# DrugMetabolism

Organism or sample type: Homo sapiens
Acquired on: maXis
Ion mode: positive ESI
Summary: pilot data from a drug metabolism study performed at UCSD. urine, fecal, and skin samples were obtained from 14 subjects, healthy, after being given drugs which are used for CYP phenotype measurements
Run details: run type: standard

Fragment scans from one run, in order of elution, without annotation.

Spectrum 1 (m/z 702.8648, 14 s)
- very strong (> 70 %): 644.009
- medium (10–30 %): 226.951	645.012
- weak (≤ 10 %): 430.916	362.939	646.008

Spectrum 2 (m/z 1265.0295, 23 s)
- very strong (> 70 %): 644.009
- medium (10–30 %): 645.012	802.904
- weak (≤ 10 %): 120.003	643.644	644.944	1065.782	1103.375	648.645

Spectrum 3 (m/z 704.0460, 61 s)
- very strong (> 70 %): 644.012
- medium (10–30 %): 645.015

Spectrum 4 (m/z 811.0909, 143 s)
- very strong (> 70 %): 644.012
- medium (10–30 %): 645.004	628.764	90.975	739.649	716.777
- weak (≤ 10 %): 356.882	332.877	643.966	682.685

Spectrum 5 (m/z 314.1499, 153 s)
- very strong (> 70 %): 314.152
- medium (10–30 %): 299.126
- weak (≤ 10 %): 194.991	272.973	140.075	254.123	172.997	268.926	215.026	232.927

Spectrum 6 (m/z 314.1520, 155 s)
- very strong (> 70 %): 314.151
- medium (10–30 %): 299.127
- weak (≤ 10 %): 293.996	134.964	298.121	188.916	280.105	312.134	268.106	254.093

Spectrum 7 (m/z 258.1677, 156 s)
- very strong (> 70 %): 201.129	199.114
- strong (30–70 %): 133.065
- medium (10–30 %): 200.117	185.093	157.066	177.150	198.107	131.045	190.945

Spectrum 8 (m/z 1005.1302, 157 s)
- very strong (> 70 %): 384.099
- medium (10–30 %): 206.080	385.100	218.012
- weak (≤ 10 %): 336.943	828.821	618.771	644.021	133.984	889.017

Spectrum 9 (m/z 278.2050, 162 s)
- very strong (> 70 %): 230.957	201.127	250.080	160.901
- strong (30–70 %): 200.109	157.100	199.116

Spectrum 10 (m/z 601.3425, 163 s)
- very strong (> 70 %): 301.174
- medium (10–30 %): 302.188	298.153
- weak (≤ 10 %): 336.811	326.903	558.006	388.754	283.134	436.798	462.818

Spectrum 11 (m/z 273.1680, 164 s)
- very strong (> 70 %): 273.168
- medium (10–30 %): 83.023
- weak (≤ 10 %): 237.281

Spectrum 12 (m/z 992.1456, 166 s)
- very strong (> 70 %): 371.124
- medium (10–30 %): 368.106	372.128	190.083
- weak (≤ 10 %): 204.027	373.120	221.031	371.077

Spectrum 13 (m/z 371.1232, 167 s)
- very strong (> 70 %): 371.122
- strong (30–70 %): 190.084	221.034	220.039
- medium (10–30 %): 191.089	353.118	204.032	369.107
- weak (≤ 10 %): 222.038	365.321

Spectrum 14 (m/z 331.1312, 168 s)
- very strong (> 70 %): 331.131
- weak (≤ 10 %): 329.116	298.151	182.064	283.130	316.102	300.172	120.081	165.023	151.097

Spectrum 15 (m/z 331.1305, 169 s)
- very strong (> 70 %): 331.130
- weak (≤ 10 %): 316.108	329.108	283.128	182.067	298.150	150.090	180.047	284.125	168.047

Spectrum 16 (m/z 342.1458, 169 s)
- very strong (> 70 %): 342.146
- weak (≤ 10 %): 295.102	312.099	280.075	298.116	147.055	268.105	271.123	283.130	145.038

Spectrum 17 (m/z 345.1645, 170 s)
- very strong (> 70 %): 345.166
- medium (10–30 %): 198.060
- weak (≤ 10 %): 168.103	343.151	151.101	330.132	283.092	298.120	136.075	313.141

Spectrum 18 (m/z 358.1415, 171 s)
- very strong (> 70 %): 358.144
- strong (30–70 %): 300.165
- medium (10–30 %): 285.142
- weak (≤ 10 %): 149.083	316.108	344.058	257.140	261.050	351.971	283.126

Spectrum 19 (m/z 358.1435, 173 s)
- very strong (> 70 %): 358.142
- strong (30–70 %): 300.166	152.091
- medium (10–30 %): 285.143	301.172	356.114
- weak (≤ 10 %): 299.155	157.079	257.112	223.099

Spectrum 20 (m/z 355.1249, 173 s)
- very strong (> 70 %): 355.123	300.168
- strong (30–70 %): 149.070	297.148
- medium (10–30 %): 285.142	282.124	296.140	190.900	283.128	146.090

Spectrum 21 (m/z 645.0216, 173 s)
- very strong (> 70 %): 645.017
- medium (10–30 %): 171.945	567.793	473.452	599.969	370.853	252.887	582.711	404.812	580.813

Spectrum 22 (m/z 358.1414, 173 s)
- very strong (> 70 %): 358.144
- medium (10–30 %): 300.167	285.141	356.125	152.090	299.157
- weak (≤ 10 %): 286.143	284.137	283.116	165.097

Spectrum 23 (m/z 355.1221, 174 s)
- very strong (> 70 %): 355.125
- strong (30–70 %): 297.147	282.128	300.167
- medium (10–30 %): 149.077	285.141	296.140	255.128	252.911	299.158

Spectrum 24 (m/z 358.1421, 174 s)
- very strong (> 70 %): 358.144
- medium (10–30 %): 300.165	299.156	285.145
- weak (≤ 10 %): 152.088	355.119	301.164	302.145	297.139	284.133

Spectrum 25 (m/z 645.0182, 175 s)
- very strong (> 70 %): 83.024	222.072	220.930	380.837	454.842	332.867
- strong (30–70 %): 472.806	278.900	566.243	520.588

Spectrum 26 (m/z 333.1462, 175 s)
- very strong (> 70 %): 333.145
- medium (10–30 %): 182.066	331.132
- weak (≤ 10 %): 150.089	300.168	152.089	183.063	184.064	151.096	120.080

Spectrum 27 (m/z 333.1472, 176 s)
- very strong (> 70 %): 333.146
- strong (30–70 %): 331.133
- medium (10–30 %): 182.062	300.175
- weak (≤ 10 %): 152.093	120.081	331.212	151.097	153.095	183.067

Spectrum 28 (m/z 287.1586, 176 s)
- very strong (> 70 %): 287.158
- medium (10–30 %): 272.138
- weak (≤ 10 %): 160.992	136.073	215.147	237.081	247.067	270.125	272.069

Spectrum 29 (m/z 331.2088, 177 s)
- very strong (> 70 %): 331.212	182.062
- strong (30–70 %): 152.093	149.070
- medium (10–30 %): 316.100	150.096	204.120	300.171	329.114	241.123

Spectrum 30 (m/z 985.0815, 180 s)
- very strong (> 70 %): 364.063
- strong (30–70 %): 366.061	644.009
- medium (10–30 %): 334.051	365.064
- weak (≤ 10 %): 367.060	645.016

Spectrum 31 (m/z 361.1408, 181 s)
- very strong (> 70 %): 361.143
- strong (30–70 %): 299.125
- medium (10–30 %): 334.060	300.125	329.119	314.082
- weak (≤ 10 %): 285.109	301.129	359.127	284.122

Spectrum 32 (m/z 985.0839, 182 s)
- very strong (> 70 %): 364.064
- strong (30–70 %): 366.060	644.015
- weak (≤ 10 %): 365.064	334.058	645.021	367.061

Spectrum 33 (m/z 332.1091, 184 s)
- very strong (> 70 %): 330.112
- strong (30–70 %): 332.109
- medium (10–30 %): 295.143
- weak (≤ 10 %): 294.135	296.146

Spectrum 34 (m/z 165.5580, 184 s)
- very strong (> 70 %): 84.959	125.990
- strong (30–70 %): 162.009	102.972	107.082	143.997
- medium (10–30 %): 113.074

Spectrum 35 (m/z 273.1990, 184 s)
- very strong (> 70 %): 215.145
- strong (30–70 %): 213.127
- medium (10–30 %): 171.080	214.131	198.104
- weak (≤ 10 %): 216.151	199.113	241.154	174.103	197.064

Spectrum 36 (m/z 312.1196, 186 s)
- very strong (> 70 %): 312.121
- weak (≤ 10 %): 277.150	80.947	278.155	310.090	178.979	230.069	181.948	237.112	83.022

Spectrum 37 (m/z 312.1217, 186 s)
- very strong (> 70 %): 312.121
- weak (≤ 10 %): 238.032	229.048	228.037	269.083	310.092	80.945	248.888	272.085	152.031

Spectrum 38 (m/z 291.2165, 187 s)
- very strong (> 70 %): 291.216
- medium (10–30 %): 274.211
- weak (≤ 10 %): 215.158	205.007	225.986	215.137	272.201	213.124	82.944	171.014

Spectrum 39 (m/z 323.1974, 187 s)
- very strong (> 70 %): 323.197
- strong (30–70 %): 291.117	244.021
- medium (10–30 %): 166.968	177.034	258.044	80.946	217.019	178.867	227.146

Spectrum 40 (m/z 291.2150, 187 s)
- very strong (> 70 %): 291.215
- medium (10–30 %): 215.142
- weak (≤ 10 %): 224.124	156.021	230.167	199.114	115.961	214.963	218.174	252.106

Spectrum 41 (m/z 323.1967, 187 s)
- very strong (> 70 %): 291.118
- medium (10–30 %): 249.083	309.036	195.155	237.095	258.054	307.145	202.060	184.071	321.146

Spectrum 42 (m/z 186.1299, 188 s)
- very strong (> 70 %): 163.116
- medium (10–30 %): 127.094	186.132	145.104
- weak (≤ 10 %): 181.133	182.139	113.961	164.111	145.004	99.061

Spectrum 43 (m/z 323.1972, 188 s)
- very strong (> 70 %): 323.194
- strong (30–70 %): 227.141	290.117	304.174	311.078	202.954	132.988	148.899	213.131	282.931

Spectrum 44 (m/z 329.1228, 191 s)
- very strong (> 70 %): 327.093
- strong (30–70 %): 136.082	248.067	231.057	236.008	288.933	295.156	258.025	199.077	266.071

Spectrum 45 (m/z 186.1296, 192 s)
- very strong (> 70 %): 163.116
- medium (10–30 %): 127.093	145.104	146.108	186.131
- weak (≤ 10 %): 181.124	107.056	165.121	162.105	153.089

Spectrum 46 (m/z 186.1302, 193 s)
- very strong (> 70 %): 163.115	145.104
- strong (30–70 %): 181.123
- medium (10–30 %): 127.092	84.959	146.105	186.130	89.040	181.042	181.018

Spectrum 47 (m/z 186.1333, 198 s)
- very strong (> 70 %): 163.115
- strong (30–70 %): 145.104
- medium (10–30 %): 127.092	181.126	186.129
- weak (≤ 10 %): 89.043	163.006	165.114	144.990	135.086

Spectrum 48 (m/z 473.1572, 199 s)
- very strong (> 70 %): 473.152
- medium (10–30 %): 80.945
- weak (≤ 10 %): 239.077	300.923	90.977	290.093	378.139	309.086	149.073	288.927

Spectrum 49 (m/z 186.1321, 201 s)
- very strong (> 70 %): 163.117
- strong (30–70 %): 145.104	181.124
- medium (10–30 %): 186.135	75.028	146.107	144.993
- weak (≤ 10 %): 164.122	170.993	123.083

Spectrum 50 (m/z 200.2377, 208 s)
- very strong (> 70 %): 200.236
- medium (10–30 %): 156.982

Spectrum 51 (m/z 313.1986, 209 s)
- very strong (> 70 %): 313.198
- medium (10–30 %): 213.010	177.097	237.034	248.896
- weak (≤ 10 %): 159.019	230.962	296.141	287.862	249.000

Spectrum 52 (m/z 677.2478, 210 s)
- very strong (> 70 %): 331.130
- strong (30–70 %): 300.169	677.240
- medium (10–30 %): 328.114	301.171	329.115	364.110	182.061	674.229	152.087

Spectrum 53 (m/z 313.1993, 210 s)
- very strong (> 70 %): 313.199
- medium (10–30 %): 83.020	272.908
- weak (≤ 10 %): 308.318	271.153	192.919	198.861	159.022	230.992	284.896

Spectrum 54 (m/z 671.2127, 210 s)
- very strong (> 70 %): 328.111
- strong (30–70 %): 331.126	297.146
- medium (10–30 %): 300.166	182.063	149.074	282.123	414.863	329.039	506.884

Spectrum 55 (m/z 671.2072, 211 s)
- very strong (> 70 %): 328.116
- medium (10–30 %): 300.169	361.096	331.133	149.073	364.103	295.132	299.119	650.999	354.819

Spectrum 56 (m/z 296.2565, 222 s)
- very strong (> 70 %): 296.256
- medium (10–30 %): 225.967
- weak (≤ 10 %): 165.129	212.975	278.114

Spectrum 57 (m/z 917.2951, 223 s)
- very strong (> 70 %): 296.257
- medium (10–30 %): 297.261	870.791
- weak (≤ 10 %): 614.822	793.282	216.925	852.738	763.340	365.092	574.747

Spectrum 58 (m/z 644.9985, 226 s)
- very strong (> 70 %): 229.013
- strong (30–70 %): 197.077	503.788	522.837	326.850	80.949	542.958	477.791	351.872	484.812

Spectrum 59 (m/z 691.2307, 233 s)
- very strong (> 70 %): 299.126
- medium (10–30 %): 300.121	296.105	314.146
- weak (≤ 10 %): 691.226	419.065	248.932	311.121	460.819	667.051

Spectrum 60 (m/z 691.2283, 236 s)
- very strong (> 70 %): 296.101	299.123
- medium (10–30 %): 572.841	297.113	314.146
- weak (≤ 10 %): 436.756	181.014	158.963	299.035	525.818
